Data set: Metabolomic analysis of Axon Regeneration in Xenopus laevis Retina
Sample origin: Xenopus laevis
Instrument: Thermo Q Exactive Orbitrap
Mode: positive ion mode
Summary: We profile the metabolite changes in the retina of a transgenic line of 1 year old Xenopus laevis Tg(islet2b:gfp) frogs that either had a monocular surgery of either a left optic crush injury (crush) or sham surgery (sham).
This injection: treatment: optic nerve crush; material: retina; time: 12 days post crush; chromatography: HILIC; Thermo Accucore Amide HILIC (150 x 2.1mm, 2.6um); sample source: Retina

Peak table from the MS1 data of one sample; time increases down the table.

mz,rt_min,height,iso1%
167.154,0.08,9.5e5,-
284.206,0.08,5.8e5,-
147.121,0.08,3.6e5,-
150.128,0.08,2.0e5,-
121.975,0.08,1.7e5,-
553.313,0.08,1.7e5,-
497.235,0.08,1.2e5,-
146.019,0.08,1.1e5,-
169.160,0.08,8.1e4,-
338.260,0.15,1.4e6,-
571.300,0.15,1.4e6,-
581.365,0.15,1.4e6,-
132.003,0.15,1.4e6,-
208.118,0.15,1.4e6,-
483.248,0.15,1.4e6,-
277.077,0.15,1.4e6,-
506.324,0.15,1.4e6,38
453.209,0.15,1.3e6,-
537.339,0.15,1.3e6,-
520.332,0.15,1.3e6,-
350.166,0.15,1.3e6,-
141.138,0.15,1.3e6,-
322.135,0.15,1.3e6,-
330.315,0.15,1.3e6,-
270.315,0.15,1.3e6,-
326.253,0.15,1.3e6,-
302.284,0.15,1.3e6,-
675.326,0.15,1.3e6,45
372.258,0.15,1.3e6,-
495.090,0.15,1.2e6,31
239.149,0.15,1.2e6,-
121.974,0.15,1.2e6,-
90.092,0.15,1.2e6,-
405.053,0.15,1.2e6,-
340.321,0.15,1.2e6,-
277.105,0.15,1.2e6,-
497.235,0.15,1.2e6,-
91.055,0.15,1.2e6,-
258.279,0.15,1.1e6,-
368.352,0.15,1.1e6,-
233.078,0.15,1.1e6,-
155.154,0.15,1.1e6,-
428.336,0.15,1.1e6,33
481.261,0.15,1.1e6,-
543.248,0.15,1.1e6,-
434.266,0.15,1.1e6,-
374.341,0.15,1.1e6,-
173.078,0.15,1.0e6,-
193.181,0.15,1.0e6,-
108.081,0.15,1.0e6,-
301.075,0.15,1.0e6,-
347.130,0.15,1.0e6,-
742.449,0.15,9.9e5,45
516.389,0.15,9.8e5,33
146.019,0.15,9.6e5,-
174.149,0.15,9.6e5,-
462.297,0.15,9.5e5,38
158.154,0.15,9.5e5,-
111.092,0.15,9.4e5,-
719.352,0.15,9.4e5,-
136.112,0.15,9.4e5,-
97.076,0.15,9.3e5,-
271.151,0.15,9.2e5,-
509.287,0.15,9.0e5,-
71.074,0.15,9.0e5,-
255.156,0.15,8.9e5,-
479.095,0.15,8.9e5,-
511.085,0.15,8.6e5,-
400.305,0.15,8.6e5,-
94.066,0.15,8.4e5,-
685.392,0.15,8.4e5,-
254.284,0.15,8.3e5,-
615.326,0.15,8.2e5,-
122.097,0.15,8.1e5,-
120.081,0.15,8.1e5,-
174.185,0.15,7.9e5,-
71.082,0.15,7.9e5,-
336.310,0.15,7.9e5,-
90.977,0.15,7.8e5,-
202.180,0.15,7.7e5,-
342.101,0.15,7.7e5,-
625.391,0.15,7.7e5,-
312.362,0.15,7.6e5,-
329.193,0.15,7.5e5,-
391.193,0.15,7.5e5,-
228.232,0.15,7.1e5,-
416.285,0.15,7.1e5,-
405.260,0.15,7.0e5,-
205.191,0.15,7.0e5,-
289.141,0.15,7.0e5,-
414.336,0.15,7.0e5,-
786.476,0.15,7.0e5,51
272.294,0.15,6.9e5,-
354.284,0.15,6.9e5,-
134.096,0.15,6.9e5,-
280.190,0.15,6.8e5,-
291.216,0.15,6.8e5,-
350.326,0.15,6.8e5,-
659.352,0.15,6.7e5,-
729.418,0.15,6.7e5,-
557.179,0.15,6.6e5,-
752.515,0.15,6.6e5,45
499.222,0.15,6.5e5,-
541.261,0.15,6.5e5,-
389.250,0.15,6.4e5,-
550.349,0.15,6.4e5,-
101.108,0.15,6.4e5,-
143.118,0.15,6.4e5,-
763.378,0.15,6.3e5,-
299.306,0.15,6.2e5,-
425.286,0.15,6.0e5,-
87.094,0.15,6.0e5,-
564.358,0.15,5.9e5,-
172.169,0.15,5.9e5,-
669.417,0.15,5.9e5,-
172.133,0.15,5.9e5,-
546.399,0.15,5.9e5,-
116.144,0.15,5.8e5,-
128.143,0.15,5.8e5,-
122.073,0.15,5.8e5,-
106.065,0.15,5.7e5,-
200.164,0.15,5.7e5,-
164.143,0.15,5.6e5,-
322.295,0.15,5.6e5,-
285.290,0.15,5.5e5,-
202.144,0.15,5.5e5,-
153.129,0.15,5.5e5,-
560.415,0.15,5.3e5,-
334.287,0.15,5.3e5,-
340.257,0.15,5.2e5,-
158.117,0.15,5.2e5,-
703.379,0.15,5.2e5,-
525.288,0.15,5.2e5,-
608.384,0.15,5.0e5,-
144.138,0.15,5.0e5,-
285.210,0.15,5.0e5,-
342.212,0.15,5.0e5,-
259.151,0.15,4.9e5,-
460.276,0.15,4.9e5,-
245.135,0.15,4.9e5,-
278.067,0.15,4.8e5,-
502.373,0.15,4.8e5,-
183.162,0.15,4.8e5,-
474.291,0.15,4.8e5,-
115.123,0.15,4.8e5,-
208.133,0.15,4.8e5,-
75.094,0.15,4.8e5,-
364.341,0.15,4.7e5,-
407.049,0.15,4.7e5,-
124.076,0.15,4.7e5,-
317.049,0.15,4.6e5,-
602.236,0.15,4.6e5,-
529.271,0.15,4.6e5,-
230.247,0.15,4.6e5,-
108.058,0.15,4.5e5,-
172.980,0.15,4.5e5,-
590.425,0.15,4.5e5,-
362.305,0.15,4.4e5,-
200.201,0.15,4.4e5,-
165.138,0.15,4.4e5,-
240.967,0.15,4.4e5,-
254.196,0.15,4.3e5,-
271.274,0.15,4.3e5,-
117.102,0.15,4.3e5,-
594.376,0.15,4.2e5,-
386.238,0.15,4.2e5,-
713.444,0.15,4.2e5,-
403.193,0.15,4.2e5,-
283.175,0.15,4.1e5,-
186.185,0.15,4.1e5,-
141.102,0.15,4.1e5,-
91.054,0.15,4.0e5,-
140.068,0.15,3.9e5,-
158.964,0.15,3.9e5,-
465.261,0.15,3.9e5,-
341.266,0.15,3.9e5,-
252.144,0.15,3.9e5,-
796.541,0.15,3.9e5,-
830.502,0.15,3.9e5,-
340.393,0.15,3.9e5,-
380.213,0.15,3.8e5,-
439.222,0.15,3.8e5,-
206.102,0.15,3.8e5,-
138.091,0.15,3.8e5,-
394.352,0.15,3.7e5,-
376.357,0.15,3.7e5,-
276.268,0.15,3.7e5,-
171.149,0.15,3.6e5,-
129.102,0.15,3.6e5,-
338.166,0.15,3.6e5,-
403.082,0.15,3.5e5,-
224.185,0.15,3.5e5,-
295.088,0.15,3.4e5,-
420.331,0.15,3.4e5,-
678.477,0.15,3.4e5,-
126.128,0.15,3.4e5,-
290.166,0.15,3.3e5,-
266.196,0.15,3.3e5,-
130.086,0.15,3.3e5,-
366.285,0.15,3.3e5,-
130.123,0.15,3.2e5,-
286.310,0.15,3.2e5,-
210.133,0.15,3.1e5,-
370.367,0.15,3.1e5,-
156.042,0.15,3.1e5,-
200.237,0.15,3.0e5,-
460.311,0.15,3.0e5,-
452.321,0.15,3.0e5,-
84.058,0.15,3.0e5,-
634.451,0.15,2.9e5,-
380.336,0.15,2.9e5,-
272.185,0.15,2.9e5,-
570.456,0.15,2.9e5,-
408.368,0.15,2.9e5,-
380.213,0.22,1.6e5,-
432.279,0.24,1.4e6,20
620.436,0.24,1.3e6,31
102.128,0.24,1.2e6,-
118.086,0.24,1.2e6,-
522.318,0.24,1.2e6,35
146.980,0.24,1.2e6,-
349.183,0.24,1.2e6,-
444.331,0.24,1.2e6,20
116.107,0.24,1.1e6,-
654.397,0.24,1.0e6,34
476.306,0.24,1.0e6,19
114.128,0.24,9.9e5,-
478.292,0.24,9.4e5,-
698.423,0.24,9.0e5,33
326.377,0.24,8.8e5,-
342.336,0.24,8.1e5,34
371.092,0.24,8.0e5,-
664.462,0.24,7.9e5,38
132.003,0.24,7.3e5,-
100.112,0.24,7.3e5,-
393.208,0.24,6.8e5,-
365.157,0.24,6.5e5,30
258.279,0.24,6.5e5,-
222.170,0.24,6.3e5,-
366.291,0.24,6.2e5,-
173.078,0.24,6.2e5,-
493.313,0.24,6.1e5,-
520.332,0.24,5.8e5,23
708.488,0.24,5.8e5,29
296.294,0.24,5.5e5,-
597.339,0.24,5.1e5,-
553.313,0.24,5.1e5,35
270.315,0.24,5.0e5,-
321.130,0.24,4.9e5,-
437.235,0.24,4.7e5,-
150.128,0.24,4.7e5,-
453.209,0.24,4.6e5,-
129.139,0.24,4.6e5,-
631.300,0.24,4.6e5,-
462.297,0.24,4.6e5,35
428.336,0.24,4.6e5,-
742.449,0.24,4.4e5,-
141.138,0.24,4.3e5,-
434.266,0.24,4.2e5,-
449.286,0.24,4.0e5,29
368.352,0.24,3.9e5,-
483.247,0.24,3.9e5,31
330.315,0.24,3.9e5,-
480.289,0.24,3.7e5,-
97.076,0.24,3.7e5,-
786.475,0.24,3.6e5,-
537.339,0.24,3.6e5,34
405.053,0.24,3.6e5,-
71.082,0.24,3.2e5,-
564.358,0.24,3.2e5,-
581.365,0.24,3.2e5,-
179.035,0.24,3.1e5,-
106.086,0.24,3.1e5,-
340.320,0.24,3.0e5,-
752.514,0.24,3.0e5,-
675.326,0.24,3.0e5,-
543.247,0.24,2.9e5,45
685.391,0.24,2.8e5,-
416.284,0.24,2.7e5,-
719.352,0.24,2.7e5,-
94.066,0.24,2.7e5,-
479.095,0.24,2.5e5,-
536.364,0.24,2.5e5,-
122.096,0.24,2.5e5,-
525.287,0.24,2.3e5,-
317.049,0.24,2.2e5,-
625.391,0.24,2.1e5,-
254.284,0.24,2.1e5,-
356.315,0.24,2.0e5,-
474.291,0.24,2.0e5,-
210.170,0.24,1.9e5,-
507.327,0.24,1.9e5,-
465.261,0.24,1.8e5,-
205.191,0.24,1.8e5,-
138.122,0.24,1.8e5,-
830.501,0.24,1.8e5,-
634.451,0.24,1.7e5,-
703.378,0.24,1.7e5,-
439.221,0.24,1.7e5,-
418.271,0.24,1.7e5,-
114.066,0.24,1.7e5,-
106.065,0.24,1.7e5,-
590.425,0.24,1.6e5,-
151.096,0.24,1.6e5,-
448.362,0.24,1.6e5,-
560.415,0.24,1.5e5,-
630.267,0.24,1.5e5,-
122.081,0.24,1.5e5,-
541.261,0.24,1.4e5,-
71.074,0.24,1.4e5,-
796.540,0.24,1.3e5,-
168.123,0.24,1.3e5,-
254.159,0.24,1.3e5,-
124.087,0.24,1.3e5,-
763.378,0.24,1.3e5,-
310.222,0.24,1.2e5,-
373.262,0.24,1.2e5,-
182.190,0.26,1.4e6,-
130.159,0.26,1.4e6,-
328.232,0.26,1.4e6,-
160.133,0.26,1.2e6,-
268.211,0.26,1.2e6,17
277.077,0.26,1.1e6,19
318.279,0.26,1.0e6,-
119.118,0.26,1.0e6,-
250.201,0.26,9.7e5,-
336.274,0.26,9.6e5,-
215.125,0.26,9.5e5,-
313.198,0.26,9.4e5,-
97.040,0.26,9.3e5,-
313.321,0.26,9.0e5,18
208.118,0.26,8.8e5,-
387.086,0.26,8.7e5,-
350.166,0.26,8.2e5,-
322.135,0.26,8.1e5,24
90.092,0.26,7.9e5,-
368.424,0.26,7.6e5,31
314.305,0.26,7.4e5,-
242.284,0.26,7.2e5,-
239.148,0.26,7.1e5,-
312.289,0.26,7.0e5,-
270.279,0.26,6.7e5,-
348.325,0.26,6.7e5,24
127.123,0.26,6.5e5,-
495.090,0.26,6.4e5,-
217.077,0.26,6.1e5,-
285.328,0.26,6.1e5,14
338.260,0.26,6.1e5,-
409.183,0.26,6.0e5,-
138.066,0.26,5.9e5,-
326.253,0.26,5.9e5,-
148.097,0.26,5.3e5,-
322.295,0.26,5.1e5,-
91.055,0.26,4.9e5,-
153.138,0.26,4.9e5,-
364.341,0.26,4.8e5,-
557.178,0.26,4.7e5,36
400.305,0.26,4.6e5,-
347.130,0.26,4.6e5,-
285.290,0.26,4.6e5,-
88.076,0.26,4.6e5,-
193.181,0.26,4.5e5,-
233.078,0.26,4.3e5,-
511.085,0.26,4.3e5,-
336.310,0.26,4.1e5,-
174.185,0.26,4.1e5,-
374.341,0.26,4.0e5,-
302.284,0.26,4.0e5,-
278.232,0.26,4.0e5,-
312.362,0.26,4.0e5,-
111.092,0.26,4.0e5,-
299.305,0.26,3.9e5,-
277.105,0.26,3.9e5,-
295.088,0.26,3.8e5,-
155.154,0.26,3.6e5,-
391.193,0.26,3.5e5,-
136.112,0.26,3.4e5,-
233.174,0.26,3.4e5,-
354.284,0.26,3.3e5,-
144.138,0.26,3.3e5,-
290.166,0.26,3.2e5,-
338.166,0.26,3.2e5,-
158.154,0.26,3.2e5,-
280.190,0.26,3.1e5,-
550.349,0.26,3.1e5,-
334.286,0.26,3.1e5,-
342.101,0.26,3.0e5,-
230.247,0.26,3.0e5,-
224.185,0.26,2.6e5,-
271.274,0.26,2.5e5,-
355.124,0.26,2.5e5,-
546.399,0.26,2.3e5,-
460.275,0.26,2.3e5,-
226.951,0.26,2.3e5,-
403.193,0.26,2.2e5,-
502.373,0.26,2.1e5,-
340.257,0.26,2.1e5,-
130.123,0.26,2.0e5,-
254.196,0.26,2.0e5,-
190.107,0.26,2.0e5,-
